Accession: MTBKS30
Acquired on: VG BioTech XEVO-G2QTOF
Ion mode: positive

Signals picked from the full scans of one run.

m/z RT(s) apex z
182.081 198 4.4e2 -
207.069 198 4.3e2 -
597.183 198 6.1e2 1
427.130 199 4.3e2 -
130.967 199 5.8e2 -
110.020 199 5.8e2 -
356.100 199 4.3e2 -
293.117 199 1.1e3 -
325.137 199 4.4e2 -
652.231 199 4.6e2 -
158.961 200 1.2e3 -
130.963 200 4.8e2 -
597.176 200 6.2e2 -
225.075 200 1.3e3 -
427.142 200 6.6e2 -
191.106 201 7.9e2 -
178.058 201 1.4e3 -
578.263 201 4.7e2 -
194.056 201 4.3e2 -
395.075 201 8.0e2 -
158.003 201 5.0e2 -
182.985 201 4.3e2 -
427.134 201 8.9e2 -
158.006 202 5.6e2 -
178.086 202 4.9e2 -
197.117 202 9.0e2 1
179.106 202 4.4e2 -
707.173 202 5.3e2 -
393.063 202 7.0e2 -
291.179 202 4.3e2 -
207.061 202 1.0e3 -
178.091 202 4.2e2 -
449.043 202 9.3e2 -
427.141 202 5.0e2 -
212.164 203 5.1e2 -
762.099 203 7.8e2 -
762.132 203 4.5e2 -
175.060 203 4.3e2 -
578.255 203 4.2e2 1
560.117 203 5.1e2 2
383.098 203 7.9e2 -
1117.231 203 5.3e2 -
707.203 203 5.0e2 -
601.095 203 4.2e2 -
139.037 204 5.9e2 -
760.083 204 5.3e2 -
171.101 204 6.9e2 1
515.115 204 5.2e2 -
392.044 204 4.4e2 -
1115.212 204 6.8e2 -
394.062 204 6.6e2 -
147.065 204 4.6e2 -
736.160 204 4.5e2 2
1117.191 204 6.1e2 -
288.018 204 4.6e2 -
707.181 204 1.1e3 -
760.100 204 9.0e2 -
1116.204 204 7.8e2 1
763.113 204 5.7e2 -
1115.189 204 5.2e2 -
408.015 204 4.4e2 -
709.197 204 6.1e2 -
372.133 204 5.1e2 -
449.041 204 1.2e3 -
129.055 204 5.9e2 -
601.088 204 4.7e2 -
385.115 204 9.8e2 1
145.028 204 8.6e2 -
471.233 204 6.4e2 -
560.110 204 5.6e2 2
383.107 204 4.7e2 -
1114.178 204 4.6e2 -
398.145 205 1.3e3 -
180.038 205 1.1e3 -
761.111 205 8.5e2 -
158.961 205 6.3e2 -
736.169 205 5.3e2 -
762.111 205 1.1e3 -
180.035 205 6.0e2 -
1116.224 205 5.6e2 -
371.114 205 4.4e2 -
400.160 205 1.3e3 -
175.061 205 6.6e2 -
708.187 205 6.4e2 -
139.040 205 5.7e2 -
165.045 205 1.2e3 -
212.166 205 1.1e3 -
157.049 205 8.6e2 -
707.181 205 1.2e3 -
372.128 205 6.0e2 -
207.063 205 5.5e2 -
709.188 205 4.8e2 -
515.121 205 7.5e2 1
603.222 206 6.8e2 -
504.190 206 5.5e2 -
207.067 206 9.3e2 -
110.020 206 4.8e2 -
504.175 206 4.8e2 -
193.052 206 5.7e2 -
342.135 206 1.3e3 -
625.161 206 1.0e3 -
400.161 206 4.7e2 -
179.070 206 9.2e2 -
707.182 207 7.6e2 -
354.101 207 4.3e2 -
341.141 207 1.2e3 -
197.082 207 4.5e2 -
385.121 207 8.6e2 1
195.065 207 1.1e3 1
644.173 207 6.7e2 -
643.179 207 1.2e3 -
209.156 207 4.7e2 -
430.239 207 4.8e2 -
603.226 207 4.5e2 -
209.149 207 1.0e3 -
643.158 208 1.0e3 -
430.231 208 6.5e2 -
432.259 208 1.3e3 -
211.134 208 1.2e3 1
119.086 208 7.4e2 -
123.116 208 5.7e2 -
211.132 208 1.2e3 1
165.091 208 4.5e2 -
388.144 208 1.4e3 -
179.143 208 1.3e3 -
165.127 208 9.8e2 1
151.075 208 5.1e2 -
774.405 208 4.6e2 -
440.116 208 4.7e2 -
123.080 208 1.1e3 -
371.130 208 5.5e2 1
400.217 209 1.2e3 -
259.084 209 4.2e2 -
113.059 209 1.1e3 -
773.397 209 1.0e3 -
151.148 209 7.2e2 -
137.096 209 4.3e2 -
643.155 209 4.7e2 -
130.050 209 8.6e2 -
151.145 209 7.3e2 -
734.335 209 5.9e2 -
426.164 209 5.1e2 -
625.170 209 4.4e2 -
421.147 209 1.3e3 1
95.085 209 1.1e3 -
193.122 209 4.4e2 -
436.105 209 4.3e2 -
121.100 209 4.6e2 -
643.168 209 4.2e2 -
209.155 209 7.3e2 -
295.104 209 6.4e2 -
735.316 210 4.6e2 -
165.125 210 6.1e2 -
437.110 210 4.2e2 -
371.138 210 5.5e2 -
595.168 210 1.4e3 -
355.104 210 1.0e3 -
459.204 210 7.7e2 -
622.267 210 4.2e2 -
340.111 211 8.0e2 -
165.055 211 5.3e2 -
340.117 211 7.6e2 -
233.085 211 6.5e2 -
735.324 211 6.0e2 -
459.715 211 5.8e2 -
734.301 211 5.8e2 -
479.126 211 4.6e2 -
127.039 211 5.8e2 -
609.163 211 5.0e2 -
465.161 211 4.2e2 -
377.062 211 5.2e2 -
371.154 211 5.0e2 -
459.709 211 4.6e2 -
604.264 211 5.2e2 -
478.119 212 6.4e2 -
145.049 212 7.1e2 -
163.061 212 4.2e2 -
459.205 212 9.6e2 -
263.148 212 7.9e2 -
340.109 212 7.8e2 -
474.176 212 7.8e2 1
207.100 212 5.3e2 -
492.189 212 5.6e2 -
464.159 212 4.7e2 -
627.169 212 5.6e2 -
622.282 212 4.8e2 -
442.229 213 1.2e3 1
216.120 213 4.6e2 -
191.085 213 5.5e2 -
478.118 213 6.7e2 -
734.344 213 4.3e2 -
216.125 213 5.0e2 -
519.198 213 4.9e2 -
175.147 213 5.5e2 -
359.169 214 9.3e2 -
355.104 214 7.7e2 -
767.201 214 7.4e2 -
355.096 214 8.0e2 -
237.188 214 8.6e2 -
189.128 214 4.9e2 -
